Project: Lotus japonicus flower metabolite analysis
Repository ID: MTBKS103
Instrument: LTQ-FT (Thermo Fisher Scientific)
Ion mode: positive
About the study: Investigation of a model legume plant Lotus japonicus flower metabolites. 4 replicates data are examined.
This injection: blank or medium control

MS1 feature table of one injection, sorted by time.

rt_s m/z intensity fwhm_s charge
2948 256.175 1.0e4 16 -
2949 294.264 4.2e4 5 -
2950 393.211 1.4e4 4 -
2950 249.206 5.0e4 7 -
2954 249.206 4.7e4 5 -
2955 284.207 2.0e4 11 -
2956 217.105 9.6e3 10 -
2957 305.157 2.7e4 17 -
2958 250.210 3.9e4 3 -
2958 249.206 3.9e4 4 -
2958 328.233 5.3e4 3 -
2958 388.255 3.2e4 3 -
2959 207.159 4.6e3 4 -
2960 283.175 4.3e4 3 -
2960 301.206 1.8e4 2 -
2961 344.228 2.1e4 16 1
2962 229.141 6.2e3 5 -
2962 256.175 8.8e3 15 -
2962 224.186 7.7e3 18 -
2963 262.136 3.5e4 4 -
2963 217.105 9.5e3 3 -
2964 294.264 4.4e4 20 -
2964 249.206 4.2e4 7 1
2964 393.209 3.9e3 9 -
2965 327.200 1.6e4 3 -
2965 267.236 9.5e3 41 -
2967 284.207 1.8e4 7 -
2967 294.260 3.0e3 8 -
2968 229.141 7.5e3 5 -
2969 250.209 6.2e3 4 -
2971 284.207 2.0e4 21 -
2971 229.141 7.4e3 6 -
2972 261.131 2.2e4 4 -
2973 252.218 2.2e4 3 -
2973 295.266 2.2e4 3 -
2973 249.206 4.5e4 4 -
2973 393.210 4.8e3 10 -
2974 224.186 8.9e3 13 -
2974 306.160 3.2e3 15 -
2975 217.105 9.5e3 6 -
